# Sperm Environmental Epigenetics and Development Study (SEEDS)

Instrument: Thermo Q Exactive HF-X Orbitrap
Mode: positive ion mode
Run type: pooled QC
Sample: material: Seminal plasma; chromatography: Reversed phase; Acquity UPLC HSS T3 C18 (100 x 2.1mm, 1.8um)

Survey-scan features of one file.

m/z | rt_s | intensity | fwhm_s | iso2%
123.1170 | 597 | 1.3e6 | 69 | -
97.0649 | 597 | 1.3e6 | 9 | -
179.1064 | 597 | 1.3e6 | 6 | -
181.1224 | 597 | 1.3e6 | 6 | -
237.1485 | 597 | 1.1e6 | 6 | -
205.1588 | 597 | 1.1e6 | 5 | -
151.1119 | 597 | 1.1e6 | 5 | -
373.1986 | 598 | 8.0e6 | 8 | -
200.1646 | 598 | 4.2e6 | 5 | -
302.2326 | 598 | 2.3e6 | 5 | -
429.1764 | 598 | 2.1e6 | 7 | -
254.1727 | 600 | 2.7e6 | 6 | -
222.1465 | 600 | 1.9e6 | 7 | -
409.2196 | 600 | 9.5e5 | 12 | -
261.1850 | 601 | 5.6e6 | 5 | -
195.0993 | 601 | 3.1e6 | 15 | -
802.9218 | 601 | 2.3e6 | 4 | -
378.2639 | 602 | 4.2e6 | 6 | -
245.1537 | 604 | 2.0e7 | 4 | -
265.1798 | 604 | 1.8e7 | 4 | -
281.1748 | 604 | 9.4e6 | 4 | -
117.0911 | 604 | 5.2e6 | 58 | -
203.0526 | 604 | 1.6e6 | 4 | -
498.2855 | 605 | 4.3e6 | 4 | -
415.2089 | 605 | 2.6e6 | 6 | -
419.2404 | 607 | 8.6e6 | 4 | -
241.0294 | 607 | 1.0e6 | 6 | -
387.1777 | 608 | 1.3e7 | 6 | -
492.3069 | 608 | 9.5e6 | 4 | -
465.3043 | 608 | 2.1e6 | 6 | -
463.2802 | 610 | 1.7e6 | 7 | -
237.1097 | 610 | 1.6e6 | 6 | -
299.2005 | 611 | 2.6e7 | 6 | -
409.1898 | 611 | 1.2e7 | 7 | -
263.2005 | 611 | 9.2e6 | 6 | -
273.1848 | 611 | 6.0e6 | 6 | -
289.2161 | 611 | 3.9e6 | 9 | -
425.1623 | 611 | 3.7e6 | 6 | -
121.1013 | 611 | 3.1e6 | 7 | -
406.1439 | 611 | 2.8e6 | 10 | -
291.1954 | 611 | 2.8e6 | 7 | -
427.1626 | 611 | 2.6e6 | 6 | -
275.2006 | 611 | 2.3e6 | 10 | -
271.2056 | 611 | 2.2e6 | 9 | -
259.1692 | 611 | 2.2e6 | 7 | -
245.1900 | 611 | 1.7e6 | 6 | -
424.1545 | 611 | 1.6e6 | 6 | -
147.1170 | 611 | 1.4e6 | 12 | -
94.0414 | 611 | 1.3e6 | 9 | -
201.1275 | 611 | 1.2e6 | 6 | -
98.3044 | 611 | 1.2e6 | 4 | -
407.1524 | 611 | 1.0e6 | 9 | -
429.1582 | 611 | 9.3e5 | 9 | -
371.1829 | 612 | 2.8e7 | 9 | -
313.1797 | 612 | 4.8e6 | 9 | -
500.3010 | 612 | 1.6e6 | 7 | -
213.1098 | 612 | 1.1e6 | 12 | -
118.1227 | 614 | 2.6e7 | 24 | -
331.1903 | 614 | 9.9e6 | 15 | -
207.1356 | 614 | 5.5e6 | 6 | -
163.9767 | 615 | 2.8e7 | 39 | -
166.9850 | 615 | 2.7e7 | 30 | -
173.0289 | 615 | 2.0e7 | 40 | -
134.9966 | 615 | 8.1e6 | 21 | -
136.9897 | 615 | 5.8e6 | 26 | -
171.0335 | 615 | 2.1e6 | 134 | -
375.2141 | 617 | 1.2e7 | 5 | -
498.2854 | 617 | 2.8e6 | 6 | -
225.1098 | 617 | 2.6e6 | 5 | -
132.9584 | 620 | 1.2e7 | 10 | -
432.2746 | 620 | 1.6e6 | 9 | -
405.2248 | 621 | 2.3e7 | 4 | -
395.2405 | 621 | 7.8e6 | 4 | -
319.2267 | 621 | 4.9e6 | 4 | -
392.2431 | 621 | 4.3e6 | 6 | -
421.1898 | 621 | 2.6e6 | 7 | -
179.1044 | 621 | 1.3e6 | 7 | -
261.1849 | 621 | 1.2e6 | 4 | -
365.2322 | 623 | 8.1e6 | 4 | -
349.2008 | 623 | 6.4e6 | 6 | -
387.1255 | 623 | 5.4e6 | 7 | -
203.1066 | 623 | 3.6e6 | 4 | -
347.2217 | 623 | 3.2e6 | 6 | -
145.1013 | 623 | 2.6e6 | 7 | -
107.0492 | 623 | 1.8e6 | 7 | -
159.1170 | 623 | 1.7e6 | 7 | -
271.1692 | 623 | 1.7e6 | 7 | -
723.4086 | 624 | 1.9e7 | 6 | -
279.1743 | 624 | 1.8e7 | 6 | -
213.1274 | 624 | 1.5e7 | 6 | -
405.1360 | 624 | 9.8e6 | 6 | 66
395.1806 | 624 | 9.5e6 | 6 | -
231.1380 | 624 | 7.7e6 | 4 | -
255.1379 | 624 | 6.9e6 | 6 | -
93.2979 | 624 | 6.5e6 | 6 | -
83.2999 | 624 | 6.2e6 | 6 | -
418.1437 | 624 | 6.1e6 | 7 | -
91.0543 | 624 | 5.1e6 | 6 | -
185.0962 | 624 | 4.7e6 | 6 | -
171.0805 | 624 | 4.4e6 | 4 | -
201.1275 | 624 | 4.4e6 | 6 | -
269.1899 | 624 | 4.4e6 | 6 | -
129.0700 | 624 | 4.3e6 | 6 | -
128.0622 | 624 | 4.3e6 | 6 | -
217.1224 | 624 | 3.9e6 | 6 | -
93.2989 | 624 | 3.9e6 | 6 | -
173.0962 | 624 | 3.5e6 | 6 | -
195.1170 | 624 | 3.4e6 | 6 | -
199.1118 | 624 | 3.3e6 | 6 | -
386.1174 | 624 | 3.2e6 | 8 | -
143.0857 | 624 | 3.1e6 | 6 | -
237.1274 | 624 | 3.0e6 | 6 | -
145.0649 | 624 | 2.9e6 | 4 | -
155.0856 | 624 | 2.8e6 | 7 | -
105.0700 | 624 | 2.7e6 | 6 | -
115.0543 | 624 | 2.7e6 | 6 | -
131.0857 | 624 | 2.7e6 | 6 | -
159.0806 | 624 | 2.7e6 | 6 | -
187.1119 | 624 | 2.6e6 | 6 | -
171.1169 | 624 | 2.6e6 | 6 | -
436.1544 | 624 | 2.3e6 | 6 | -
169.1013 | 624 | 2.3e6 | 4 | -
219.1380 | 624 | 2.3e6 | 9 | -
133.0649 | 624 | 2.2e6 | 6 | -
117.0700 | 624 | 2.2e6 | 6 | -
215.1067 | 624 | 2.2e6 | 6 | -
191.1066 | 624 | 2.2e6 | 6 | -
409.1318 | 624 | 2.1e6 | 8 | -
287.2005 | 624 | 2.1e6 | 6 | -
141.0700 | 624 | 2.1e6 | 4 | -
185.1326 | 624 | 2.0e6 | 6 | -
255.1743 | 624 | 2.0e6 | 6 | -
157.1013 | 624 | 1.9e6 | 7 | -
223.1118 | 624 | 1.8e6 | 6 | -
161.0962 | 624 | 1.6e6 | 7 | -
183.1169 | 624 | 1.5e6 | 6 | -
404.1387 | 624 | 1.5e6 | 6 | -
427.1597 | 624 | 1.5e6 | 6 | -
147.0806 | 624 | 1.5e6 | 6 | -
149.0963 | 624 | 1.4e6 | 4 | -
404.1281 | 624 | 1.4e6 | 7 | -
435.1690 | 624 | 1.4e6 | 7 | -
94.0414 | 624 | 1.4e6 | 7 | -
189.1275 | 624 | 1.3e6 | 4 | -
109.0649 | 624 | 1.2e6 | 7 | -
121.0649 | 624 | 1.2e6 | 6 | -
119.0857 | 624 | 1.2e6 | 7 | -
133.1013 | 624 | 9.8e5 | 10 | -
394.2589 | 625 | 6.5e6 | 4 | -
417.2249 | 627 | 4.6e6 | 7 | -
345.1672 | 627 | 1.3e6 | 10 | -
241.1410 | 628 | 2.3e6 | 8 | -
193.1201 | 628 | 2.3e6 | 8 | -
209.1148 | 628 | 1.6e6 | 8 | -
421.2561 | 630 | 4.9e6 | 5 | -
345.2423 | 630 | 3.0e6 | 5 | -
381.2634 | 630 | 2.0e6 | 5 | -
132.9583 | 631 | 1.4e7 | 33 | -
347.1827 | 631 | 3.9e6 | 5 | -
125.0391 | 631 | 2.8e6 | 116 | -
139.0548 | 631 | 2.2e6 | 132 | -
237.1598 | 631 | 1.1e6 | 6 | -
118.1227 | 633 | 2.7e7 | 24 | -
118.9791 | 633 | 2.1e7 | 40 | -
151.0053 | 633 | 2.1e7 | 9 | -
134.1176 | 633 | 1.4e7 | 173 | -
120.9795 | 633 | 1.3e7 | 54 | -
162.9893 | 633 | 3.4e6 | 107 | -
359.2215 | 635 | 2.7e7 | 6 | -
341.2110 | 635 | 1.6e7 | 6 | -
377.2319 | 635 | 1.2e7 | 4 | -
236.0716 | 635 | 1.1e7 | 6 | -
214.0896 | 635 | 6.9e6 | 4 | -
433.1899 | 635 | 6.8e6 | 9 | -
323.2004 | 635 | 6.1e6 | 9 | -
389.1934 | 635 | 5.1e6 | 6 | -
403.2112 | 635 | 4.1e6 | 6 | -
314.2324 | 635 | 2.2e6 | 8 | -
405.2247 | 636 | 1.3e7 | 4 | -
246.2427 | 636 | 6.8e6 | 4 | -
297.1848 | 636 | 4.6e6 | 10 | -
365.2322 | 636 | 3.7e6 | 4 | -
349.1994 | 636 | 1.8e6 | 9 | -
347.2216 | 636 | 1.5e6 | 9 | -
421.1896 | 636 | 1.2e6 | 6 | -
118.9793 | 637 | 1.7e7 | 9 | -
273.1848 | 637 | 2.1e6 | 16 | -
239.1431 | 637 | 1.2e6 | 6 | -
247.1693 | 637 | 1.1e6 | 6 | -
305.1720 | 637 | 1.0e6 | 6 | -
391.1791 | 639 | 1.2e7 | 6 | -
257.1535 | 639 | 9.7e6 | 4 | -
271.2055 | 639 | 6.0e6 | 4 | -
353.2321 | 639 | 5.8e6 | 6 | -
420.1594 | 639 | 5.6e6 | 4 | -
389.1410 | 639 | 5.2e6 | 4 | -
423.2054 | 639 | 5.2e6 | 4 | -
289.2160 | 639 | 4.8e6 | 4 | -
275.1641 | 639 | 4.7e6 | 4 | -
347.1828 | 639 | 4.4e6 | 6 | -
